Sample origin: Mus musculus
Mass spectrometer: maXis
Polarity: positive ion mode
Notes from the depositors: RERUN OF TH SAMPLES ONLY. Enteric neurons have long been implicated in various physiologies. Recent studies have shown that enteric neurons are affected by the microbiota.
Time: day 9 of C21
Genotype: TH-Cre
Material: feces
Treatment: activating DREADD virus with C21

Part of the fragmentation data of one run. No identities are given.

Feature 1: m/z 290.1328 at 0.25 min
MZ: 84.0792 86.0596 87.0435 126.0541 128.0785 130.0853 144.0646 146.0909 166.0601 182.0897 186.0860 200.1021 272.1213 290.1338
intensity: 0.25 0.11 0.10 0.11 0.10 0.11 0.11 0.75 0.11 0.09 0.09 0.13 0.20 1.00

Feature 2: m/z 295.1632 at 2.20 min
MZ: 83.0532 95.0613 101.0601 133.0762 136.0755 176.9392 177.0994 178.1013 195.1112 196.1159 200.0911 214.9150 232.9299 295.1647
intensity: 0.04 0.04 0.05 0.10 0.07 0.04 0.06 0.04 0.85 0.04 0.04 0.04 0.06 1.00

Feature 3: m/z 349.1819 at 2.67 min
MZ: 84.0783 115.0813 130.0649 156.0751 166.0977 224.0530 236.1086 241.1173 250.1522 257.0432 286.1153 347.1670 347.2048 349.1833
intensity: 0.16 0.05 0.05 0.07 0.05 0.05 0.06 0.05 0.12 0.05 0.05 0.05 0.06 1.00

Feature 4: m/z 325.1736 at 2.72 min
MZ: 83.0484 101.0585 124.0611 125.0693 126.0532 163.0850 189.0996 207.1117 208.1137 225.1222 226.1250 307.1631 308.1688 325.1748
intensity: 0.01 0.03 0.01 0.02 0.07 0.02 0.02 0.20 0.02 0.25 0.03 0.07 0.01 1.00

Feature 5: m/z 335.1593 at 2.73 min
MZ: 110.0700 135.0529 164.0707 217.0934 234.1064 235.1061 236.1076 237.1198 238.1234 253.0971 258.8796 294.8970 328.9283 335.1590
intensity: 0.03 0.15 0.04 0.03 0.03 0.80 0.08 0.04 0.05 0.03 0.04 0.03 0.03 1.00

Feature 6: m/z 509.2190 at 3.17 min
MZ: 84.0417 86.0923 123.0429 130.0882 180.1012 235.1384 265.1481 309.0893 415.6799 451.2133 452.2174 509.2196
intensity: 0.03 0.05 0.04 0.05 0.03 0.04 0.05 0.05 0.03 0.21 0.05 1.00

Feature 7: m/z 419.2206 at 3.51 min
MZ: 110.0695 120.0790 130.9997 149.0237 155.0835 196.9573 203.0888 325.0359 343.0507 361.0627 377.0334 377.1578 417.2781 419.2241
intensity: 0.06 0.05 0.05 0.07 0.04 0.05 0.04 0.07 0.08 0.13 0.06 0.05 0.07 1.00

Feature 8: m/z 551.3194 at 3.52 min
MZ: 79.0532 84.0769 86.0953 129.1017 136.0744 146.0795 191.0728 248.1273 258.1011 259.1640 263.1440 287.1610 337.1769 551.3231
intensity: 0.04 0.05 0.06 0.09 0.05 0.08 0.04 0.07 0.04 0.09 0.07 0.08 0.04 1.00

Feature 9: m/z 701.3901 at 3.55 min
MZ: 110.0684 116.0676 580.0437 622.0292 644.0103 701.3918
intensity: 0.04 0.04 0.04 0.04 0.14 1.00

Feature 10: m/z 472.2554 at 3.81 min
MZ: 84.0793 116.0710 139.0387 271.0550 345.1764 365.0911 383.1820 395.1227 469.2463 472.2538
intensity: 0.14 0.05 0.07 0.11 0.07 0.05 0.06 0.05 0.09 1.00

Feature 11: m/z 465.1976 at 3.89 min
MZ: 84.0792 110.0692 130.0878 156.0735 189.1230 262.9217 344.1725 381.1369 399.2281 425.0988 450.1799 463.2642 465.1976
intensity: 0.04 0.22 0.03 0.20 0.03 0.03 0.04 0.03 0.03 0.04 0.03 0.06 1.00

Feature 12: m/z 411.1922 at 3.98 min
MZ: 117.0329 119.0457 145.0265 146.0314 147.0427 148.0457 149.0567 177.0533 178.0568 218.1155 235.1438 236.1438 265.1512 338.9105
intensity: 0.06 0.03 0.39 0.02 0.37 0.04 0.03 1.00 0.13 0.05 0.11 0.03 0.05 0.03

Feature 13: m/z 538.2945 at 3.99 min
MZ: 84.0799 89.0593 130.0856 148.0026 265.1503 393.0424 400.1499 467.1421 501.3544 515.6868 535.3421
intensity: 0.40 0.52 0.41 0.90 0.41 0.47 0.53 0.48 0.48 1.00 0.42

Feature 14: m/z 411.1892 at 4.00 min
MZ: 117.0316 119.0472 145.0261 146.0270 147.0422 177.0538 178.0579 235.1452 248.1289 265.1515 351.2193 370.8795 388.8936 408.2657
intensity: 0.06 0.03 0.40 0.04 0.48 1.00 0.07 0.10 0.07 0.08 0.03 0.04 0.04 0.04

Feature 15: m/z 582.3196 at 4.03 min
MZ: 140.0683 148.1090 475.0641 503.1787 564.2465 566.3325 582.3253
intensity: 0.31 0.08 0.07 0.09 0.07 0.07 1.00

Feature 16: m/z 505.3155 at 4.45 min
MZ: 133.0981 161.1299 191.1413 201.1614 205.1591 275.1722 353.2507 371.2561 372.2597 411.2497 412.2561 429.2589 445.2245 503.3109
intensity: 0.04 0.07 0.04 0.03 0.05 0.04 0.07 0.12 0.04 1.00 0.12 0.27 0.04 0.04

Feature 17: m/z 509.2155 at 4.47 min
MZ: 157.1021 184.0721 411.2493 412.2535 413.2555 429.2612 430.2659 492.2620
intensity: 0.02 0.02 1.00 0.29 0.06 0.36 0.11 0.02

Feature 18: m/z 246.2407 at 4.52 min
MZ: 70.0650 88.0729 102.0891 106.0725 124.0457 124.0866 132.9605 151.0069 156.9918 228.2333 246.2422
intensity: 0.03 0.04 0.05 0.05 0.05 0.07 0.03 0.03 0.04 0.18 1.00

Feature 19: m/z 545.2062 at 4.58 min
MZ: 355.2623 393.2147 409.1912 411.2195 429.2309 429.2988 430.3022 447.2405 491.1650 509.1862 527.1966 528.1981 543.3304 545.2088
intensity: 0.14 0.09 0.10 0.17 0.47 0.24 0.08 0.24 0.09 0.22 0.64 0.17 1.00 0.24

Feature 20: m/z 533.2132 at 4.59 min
MZ: 142.9370 144.9343 160.9480 398.3061 399.2234 413.2650 414.2682 415.2123 415.3216 417.2373 418.2378 435.2471 436.2540 533.2173
intensity: 1.00 0.04 0.03 0.02 0.05 0.14 0.03 0.02 0.04 0.14 0.05 0.11 0.03 0.22

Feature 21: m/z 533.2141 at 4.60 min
MZ: 142.9369 144.9335 355.2627 413.2671 414.2647 415.2217 417.2379 418.2408 435.2459 436.2535 530.3359 533.2154
intensity: 1.00 0.03 0.05 0.12 0.03 0.02 0.11 0.06 0.13 0.02 0.03 0.20

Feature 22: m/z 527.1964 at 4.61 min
MZ: 210.1249 393.2095 394.2102 411.2198 412.2256 429.2302 430.2371 447.2429 448.2451 465.2509 485.3173 509.1939 525.3245 527.1985
intensity: 0.07 0.43 0.07 1.00 0.14 0.85 0.24 0.52 0.15 0.11 0.15 0.21 0.07 0.68

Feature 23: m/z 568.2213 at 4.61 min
MZ: 355.2657 393.2098 411.2229 412.2239 429.2299 430.2314 447.2398 448.2423 469.2896 491.1788 509.1889 527.1980 528.2001 545.2079
intensity: 0.08 0.17 0.61 0.13 0.41 0.11 0.31 0.09 0.10 0.13 0.30 1.00 0.23 0.31

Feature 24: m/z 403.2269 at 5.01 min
MZ: 345.2232 401.1285 403.2302
intensity: 0.20 0.05 1.00

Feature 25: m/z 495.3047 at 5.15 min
MZ: 239.1787 407.0211 413.2276 429.2583 438.3181 447.2402 451.2377 464.2412 495.3080
intensity: 0.02 0.02 0.02 0.02 0.03 0.03 0.02 0.02 1.00

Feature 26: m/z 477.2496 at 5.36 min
MZ: 147.1151 173.1326 175.1508 187.1499 395.2275 396.2286 413.2358 431.2462 432.2505 449.2568 450.2624 451.2687 467.2642 475.3405
intensity: 0.03 0.04 0.04 0.03 0.09 0.05 0.18 0.61 0.16 1.00 0.24 0.03 0.04 0.07

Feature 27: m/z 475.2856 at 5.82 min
MZ: 417.2822 418.2876 475.2874
intensity: 0.18 0.04 1.00

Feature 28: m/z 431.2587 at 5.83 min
MZ: 95.0833 147.1142 319.1396 373.2553 374.2612 431.2602
intensity: 0.02 0.02 0.02 0.15 0.04 1.00

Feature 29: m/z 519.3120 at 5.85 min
MZ: 461.3089 462.3102 519.3137
intensity: 0.16 0.04 1.00

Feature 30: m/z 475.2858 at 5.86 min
MZ: 135.1172 145.0968 173.1278 187.1415 217.1197 417.2814 418.2855 419.2921 449.2570 473.3318 475.2880
intensity: 0.01 0.01 0.01 0.01 0.01 0.21 0.04 0.01 0.01 0.01 1.00

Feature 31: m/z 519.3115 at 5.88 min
MZ: 119.0849 395.2233 413.2326 414.2405 431.2452 449.2555 461.3088 462.3095 463.2983 467.2691 468.2745 469.2486 481.2927 519.3138
intensity: 0.01 0.02 0.02 0.01 0.04 0.06 0.13 0.02 0.01 0.03 0.02 0.01 0.02 1.00

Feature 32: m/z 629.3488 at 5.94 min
MZ: 207.0963 225.1086 313.1226 357.1531 357.2766 409.2182 415.2827 427.2287 428.2299 429.2296 449.2600 559.2745 560.2813 629.3497
intensity: 0.01 0.06 0.01 0.01 0.02 0.01 0.01 0.24 0.05 0.01 0.02 0.01 0.01 1.00

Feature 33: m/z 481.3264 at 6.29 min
MZ: 188.9142 387.1515 405.1648 423.1745 428.1853 461.1918 479.3117 481.3257
intensity: 0.07 0.07 0.06 0.07 0.05 0.06 1.00 0.40

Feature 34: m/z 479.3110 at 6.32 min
MZ: 424.0980 479.3120
intensity: 0.02 1.00

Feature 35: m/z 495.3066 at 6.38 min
MZ: 153.1254 163.1442 184.0718 405.1609 411.3675 423.1741 495.3081
intensity: 0.06 0.08 0.23 0.18 0.06 0.06 1.00

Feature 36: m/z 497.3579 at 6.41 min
MZ: 149.1321 175.1450 184.0746 201.1612 219.1749 495.3083 495.3650 497.3588
intensity: 0.04 0.04 0.08 0.04 0.05 0.44 0.05 1.00

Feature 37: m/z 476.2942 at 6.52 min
MZ: 81.0674 136.9193 473.7824 476.2964
intensity: 0.05 0.06 0.09 1.00

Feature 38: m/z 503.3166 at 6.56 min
MZ: 445.3123 446.3160 447.3232 501.2923 503.3181
intensity: 0.15 0.04 0.01 0.02 1.00

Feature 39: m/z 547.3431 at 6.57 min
MZ: 489.3389 490.3397 491.3492 547.3445
intensity: 0.10 0.02 0.01 1.00

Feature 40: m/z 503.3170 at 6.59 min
MZ: 445.3124 446.3192 465.3329 501.2916 503.3187
intensity: 0.16 0.04 0.01 0.03 1.00

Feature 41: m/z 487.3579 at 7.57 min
MZ: 263.0444 319.1092 375.1667 376.1717 487.3601
intensity: 0.05 0.08 0.20 0.04 1.00

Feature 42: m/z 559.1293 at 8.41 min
MZ: 559.1312
intensity: 1.00

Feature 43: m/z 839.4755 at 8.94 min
MZ: 80.9485 284.8132 295.1507 383.1781 479.2585 567.3155 655.3215 669.3735 751.4271 839.4750
intensity: 0.03 0.03 0.08 0.03 0.05 0.06 0.06 0.03 0.05 1.00

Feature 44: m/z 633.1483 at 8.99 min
MZ: 184.8858 223.0617 224.0611 242.8421 285.0081 299.0636 355.0641 356.0750 357.0677 373.0934 633.1499
intensity: 0.01 0.01 0.01 0.01 0.01 0.01 0.01 0.01 0.01 0.01 1.00

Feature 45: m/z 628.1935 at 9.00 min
MZ: 184.8892 223.0609 225.0446 281.0509 285.0091 299.0633 300.0613 341.0180 355.0702 356.0720 357.0669 359.0258 371.1033 373.0963
intensity: 0.18 0.65 0.22 0.28 0.82 0.23 0.24 0.17 1.00 0.65 0.15 0.36 0.22 0.18

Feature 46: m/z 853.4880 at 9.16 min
MZ: 309.1625 581.3404 765.4474 853.4919
intensity: 0.04 0.04 0.04 1.00

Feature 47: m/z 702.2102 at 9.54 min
MZ: 184.8891 223.0605 281.0477 285.0087 299.0616 300.0638 355.0679 356.0679 360.0394 371.0968 446.7072
intensity: 0.29 0.35 0.18 0.20 0.35 0.24 1.00 0.24 0.21 0.41 0.15

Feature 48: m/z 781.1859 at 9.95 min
MZ: 266.9966 281.0513 284.8123 299.0607 300.0638 301.0558 342.7689 355.0687 356.0698 357.0650 360.0190 371.1009 372.1020 781.1885
intensity: 0.01 0.01 0.03 0.02 0.02 0.02 0.01 0.05 0.04 0.05 0.01 0.01 0.02 1.00

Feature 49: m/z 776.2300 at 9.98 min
MZ: 223.0589 266.9946 281.0545 283.0473 285.0050 300.0570 341.0167 355.0666 356.0710 357.0625 359.0278 371.1002 429.0883 430.0872
intensity: 0.34 0.32 0.56 0.30 0.42 0.51 0.26 1.00 0.68 0.55 0.60 0.43 0.56 0.30

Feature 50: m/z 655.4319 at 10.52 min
MZ: 124.0852 190.9019 228.1483 255.1364 365.1906 445.2719 446.2709 447.2785 460.2948 461.2990 462.2975 653.3559 655.4335
intensity: 0.02 0.02 0.03 0.04 0.02 0.17 0.06 0.02 0.84 0.19 0.03 0.02 1.00

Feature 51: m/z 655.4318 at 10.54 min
MZ: 228.1450 253.1373 255.1355 369.1497 443.2880 445.2722 446.2738 460.2932 461.2971 653.3473 653.4238 655.4330
intensity: 0.03 0.02 0.03 0.02 0.04 0.22 0.08 0.84 0.34 0.02 0.03 1.00

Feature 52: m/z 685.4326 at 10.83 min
MZ: 184.8897 190.8993 267.1201 281.0907 309.1616 683.3495 683.6179 685.4345
intensity: 0.06 0.07 0.06 0.05 0.07 0.07 0.07 1.00

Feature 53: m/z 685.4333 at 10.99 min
MZ: 163.0710 181.0937 207.0984 211.0920 237.1072 325.1615 644.9931 683.4365 683.5224 685.4373
intensity: 0.05 0.07 0.06 0.06 0.05 0.05 0.05 0.08 0.06 1.00

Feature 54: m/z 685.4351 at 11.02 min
MZ: 184.8886 255.1261 351.1411 683.4419 685.4401
intensity: 0.06 0.07 0.05 0.08 1.00

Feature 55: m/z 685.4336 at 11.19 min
MZ: 685.4355
intensity: 1.00

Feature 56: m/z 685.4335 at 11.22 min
MZ: 685.4354
intensity: 1.00

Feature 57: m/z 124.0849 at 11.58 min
MZ: 77.0386 79.0546 80.0535 83.0568 95.0464 105.0412 106.0635 107.0702 108.0713 120.0775 121.0868 122.0942 124.0850
intensity: 0.08 0.10 0.06 0.05 0.05 0.07 0.24 0.30 0.05 0.08 0.35 1.00 0.25

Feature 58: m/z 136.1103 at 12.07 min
MZ: 64.9283 93.0577 106.0639 109.0100 120.0778 121.0870 122.0904 134.0927 136.1099
intensity: 0.05 0.07 0.13 0.05 0.25 1.00 0.08 0.05 0.33

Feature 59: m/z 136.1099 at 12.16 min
MZ: 64.9281 79.0524 105.0418 105.0556 106.0626 120.0790 121.0865 122.0898 134.0967 136.1108
intensity: 0.03 0.03 0.03 0.02 0.08 0.27 1.00 0.06 0.06 0.37

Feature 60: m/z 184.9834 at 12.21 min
MZ: 84.9576 97.9672 98.9598 99.9666 113.9622 116.9703 117.9766 118.9415 118.9660 119.9725 126.9658 127.9731 128.9615 131.9729
intensity: 0.08 0.34 0.20 0.04 0.12 1.00 0.17 0.08 0.26 0.04 0.47 0.12 0.11 0.06
